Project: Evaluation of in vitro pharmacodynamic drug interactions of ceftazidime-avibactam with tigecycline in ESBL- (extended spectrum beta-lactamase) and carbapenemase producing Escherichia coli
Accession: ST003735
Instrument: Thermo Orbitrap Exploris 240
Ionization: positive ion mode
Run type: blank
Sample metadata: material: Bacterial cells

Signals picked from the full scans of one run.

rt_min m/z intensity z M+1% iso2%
6.17 120.065 2.1e5 - - -
6.24 227.117 4.9e4 - - -
6.24 722.501 4.4e4 - - -
6.24 445.374 2.2e4 - - -
6.26 596.583 2.3e4 1 52 -
6.27 72.081 2.8e5 - - -
6.27 61.053 5.4e4 - - -
6.27 494.343 4.5e4 1 26 -
6.27 624.614 1.7e4 1 39 -
6.29 70.065 3.2e5 - - -
6.29 83.060 6.8e4 - - -
6.29 119.118 4.3e4 - - -
6.29 177.134 2.8e4 - - -
6.29 723.504 2.6e4 - - -
6.29 178.061 2.5e4 - - -
6.35 150.058 2.5e5 - - -
6.38 72.081 2.8e5 - - -
6.38 708.511 1.6e4 1 52 -
6.40 707.490 4.7e4 - - -
6.40 212.106 4.0e4 - - -
6.41 259.123 1.8e4 - - -
6.44 86.096 4.0e5 - - -
6.44 72.081 2.8e5 - - -
6.44 120.065 2.6e5 - - -
6.44 90.055 1.9e5 - - -
6.44 134.081 9.6e4 - - -
6.44 146.092 5.2e4 - - -
6.51 708.493 2.5e4 - - -
6.55 86.096 4.0e5 - - -
6.55 150.058 3.0e5 - - -
6.55 106.050 6.1e4 - - -
6.58 102.128 2.1e5 - - -
6.58 74.096 1.9e5 - - -
6.69 140.070 1.6e4 - - -
6.71 70.065 2.7e5 - - -
6.71 113.107 2.2e5 1 7 -
6.71 103.123 8.0e4 1 8 -
6.71 106.050 6.5e4 - - -
6.71 83.060 6.2e4 - - -
6.71 124.087 1.6e4 - - -
6.76 96.922 1.3e4 - - -
6.78 559.516 1.4e4 - - -
6.79 70.065 3.1e5 - - -
6.79 72.081 3.0e5 - - -
6.79 120.065 2.2e5 - - -
6.79 102.128 2.1e5 - - -
6.79 194.117 1.2e5 - - -
6.79 332.317 1.6e4 - - -
6.79 109.076 1.3e4 - - -
6.81 217.104 2.5e4 - - -
6.82 106.086 2.2e5 - - -
6.87 74.096 1.9e5 - - -
6.89 139.988 3.5e4 - - -
6.89 609.603 1.7e4 - - -
6.89 332.344 1.3e4 - - -
6.96 140.070 1.6e4 - - -
6.98 88.076 1.0e5 - - -
6.99 70.065 3.0e5 - - -
6.99 120.065 2.5e5 - - -
6.99 195.123 4.3e4 - - -
6.99 140.996 1.7e4 - - -
7.01 69.045 2.5e4 - - -
7.01 332.317 1.3e4 - - -
7.02 457.277 4.9e4 - - -
7.02 225.127 3.3e4 - - -
7.04 86.096 3.9e5 - - -
7.04 150.058 3.4e5 - - -
7.04 72.081 2.8e5 - - -
7.04 134.081 1.0e5 - - -
7.04 162.112 7.4e4 - - -
7.04 141.113 6.8e4 - - -
7.04 195.113 1.7e4 - - -
7.06 173.078 3.0e4 - - -
7.06 126.895 1.5e4 - - -
7.06 124.897 1.3e4 - - -
7.10 70.065 2.2e5 - - -
7.18 195.112 1.5e4 - - -
7.19 86.096 3.8e5 - - -
7.19 150.058 2.8e5 - - -
7.19 70.065 2.4e5 - - -
7.19 102.128 2.0e5 - - -
7.19 479.332 1.8e4 1 30 -
7.23 195.123 4.2e4 - - -
7.27 581.572 2.7e4 - - -
7.28 74.096 1.9e5 - - -
7.28 184.985 9.1e4 1 6 43
7.30 86.096 4.0e5 - - -
7.30 150.058 3.3e5 - - -
7.30 72.081 2.9e5 - - -
7.30 102.128 2.1e5 - - -
7.30 80.948 2.1e4 - - -
7.30 332.342 1.5e4 - - -
7.35 84.911 4.3e4 - - -
7.35 86.908 1.6e4 - - -
7.35 430.363 1.4e4 - - -
7.35 140.070 1.3e4 - - -
7.41 116.073 2.2e4 - - -
7.41 141.983 1.6e4 - - -
7.42 243.279 3.6e4 1 18 -
7.45 156.042 1.6e5 1 9 9
